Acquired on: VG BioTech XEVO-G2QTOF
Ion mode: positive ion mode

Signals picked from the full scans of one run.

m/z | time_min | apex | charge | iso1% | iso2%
96.960 | 2.36 | 4.5e1 | - | - | -
531.132 | 2.44 | 3.5e1 | - | - | -
145.065 | 2.44 | 1.0e2 | - | - | -
660.168 | 2.45 | 3.5e2 | - | - | -
660.179 | 2.46 | 5.4e2 | - | - | -
145.059 | 2.46 | 2.4e2 | - | - | -
393.083 | 2.49 | 5.4e1 | - | - | -
264.031 | 2.50 | 5.9e1 | - | - | -
132.042 | 2.55 | 9.0e1 | - | - | -
188.032 | 2.56 | 1.6e2 | - | - | -
161.042 | 2.56 | 7.4e1 | - | - | -
164.043 | 2.68 | 2.9e2 | - | - | -
146.030 | 2.68 | 2.1e2 | - | - | -
79.054 | 2.68 | 4.7e1 | - | - | -
107.044 | 2.69 | 4.1e1 | - | - | -
163.039 | 2.70 | 2.3e3 | - | - | -
135.042 | 2.70 | 8.7e2 | - | - | -
89.039 | 2.70 | 5.2e2 | - | - | -
164.048 | 2.70 | 8.2e1 | - | - | -
145.027 | 2.71 | 9.9e2 | - | - | -
117.034 | 2.71 | 6.9e2 | 1 | 6 | -
164.038 | 2.71 | 1.6e2 | - | - | -
107.050 | 2.71 | 1.1e2 | - | - | -
77.039 | 2.82 | 5.8e1 | - | - | -
105.069 | 2.84 | 2.0e2 | - | - | -
120.056 | 2.84 | 9.2e1 | - | - | -
135.080 | 2.85 | 1.3e3 | - | - | -
79.052 | 2.85 | 1.1e2 | - | - | -
612.191 | 2.91 | 4.8e1 | - | - | -
773.208 | 2.92 | 2.0e3 | 1 | 54 | -
466.138 | 2.92 | 4.0e1 | - | - | -
71.047 | 2.92 | 2.3e1 | - | - | -
628.150 | 2.93 | 2.4e2 | - | - | -
305.045 | 2.93 | 1.0e2 | - | - | -
465.102 | 2.93 | 3.4e3 | 1 | 20 | 3
611.168 | 2.93 | 3.5e2 | - | - | -
129.051 | 2.93 | 1.1e2 | - | - | -
776.202 | 2.93 | 3.7e1 | - | - | -
303.050 | 2.94 | 4.2e3 | - | - | -
627.154 | 2.94 | 9.2e2 | - | - | -
85.027 | 2.94 | 9.9e1 | - | - | -
628.174 | 2.95 | 1.5e2 | - | - | -
145.050 | 2.96 | 2.5e1 | - | - | -
774.229 | 2.96 | 5.4e2 | - | - | -
629.162 | 2.96 | 1.0e2 | - | - | -
774.200 | 2.97 | 2.4e2 | - | - | -
85.027 | 3.04 | 8.8e1 | - | - | -
449.108 | 3.04 | 5.4e3 | 1 | 24 | -
757.222 | 3.04 | 3.1e3 | 1 | 42 | 11
451.122 | 3.04 | 2.3e2 | - | - | -
147.065 | 3.04 | 7.8e1 | - | - | -
287.055 | 3.05 | 6.2e3 | - | - | -
611.163 | 3.05 | 1.3e3 | - | - | -
129.053 | 3.05 | 2.0e2 | - | - | -
117.032 | 3.09 | 5.3e2 | - | - | -
89.037 | 3.09 | 4.7e2 | - | - | -
135.044 | 3.11 | 4.5e2 | - | - | -
596.170 | 3.17 | 1.1e2 | - | - | -
147.063 | 3.17 | 6.9e1 | - | - | -
289.057 | 3.18 | 8.0e1 | - | - | -
612.188 | 3.18 | 6.7e1 | - | - | -
450.102 | 3.18 | 4.3e2 | - | - | -
117.033 | 3.22 | 4.4e2 | - | - | -
145.028 | 3.22 | 1.5e3 | - | - | -
89.038 | 3.22 | 2.5e2 | - | - | -
95.086 | 3.46 | 2.5e2 | - | - | -
207.133 | 3.46 | 2.5e2 | - | - | -
149.097 | 3.46 | 2.0e2 | - | - | -
119.086 | 3.47 | 5.9e1 | - | - | -
149.092 | 3.47 | 2.6e2 | - | - | -
123.078 | 3.47 | 1.6e2 | - | - | -
189.127 | 3.47 | 1.6e2 | - | - | -
121.104 | 3.49 | 5.5e1 | - | - | -
87.098 | 3.58 | 5.9e1 | - | - | -
235.180 | 3.59 | 1.2e3 | 1 | 18 | -
236.180 | 3.59 | 2.7e2 | - | - | -
86.096 | 3.60 | 6.5e2 | - | - | -
129.055 | 3.89 | 6.9e2 | - | - | -
613.174 | 3.89 | 3.5e2 | - | - | -
449.106 | 3.89 | 3.2e2 | - | - | -
71.049 | 3.89 | 1.2e2 | - | - | -
85.028 | 3.90 | 6.2e2 | - | - | -
229.048 | 3.90 | 6.9e1 | - | - | -
303.050 | 3.91 | 2.3e4 | 1 | 17 | 2
611.162 | 3.91 | 4.1e3 | - | - | -
465.101 | 3.91 | 3.2e3 | 1 | 24 | -
147.066 | 3.91 | 3.5e2 | - | - | -
467.117 | 3.91 | 1.4e2 | - | - | -
255.084 | 3.93 | 5.4e1 | - | - | -
612.162 | 4.02 | 5.3e1 | - | - | -
611.172 | 4.03 | 1.5e2 | - | - | -
287.057 | 4.10 | 5.0e3 | - | - | -
147.066 | 4.10 | 1.3e2 | - | - | -
449.115 | 4.11 | 4.5e2 | - | - | -
595.152 | 4.14 | 1.2e2 | - | - | -
145.047 | 4.17 | 6.6e1 | - | - | -
287.055 | 4.18 | 1.4e4 | 1 | 18 | 2
449.107 | 4.18 | 2.5e3 | - | - | -
433.104 | 4.18 | 1.4e2 | - | - | -
595.168 | 4.19 | 2.4e3 | 1 | 28 | -
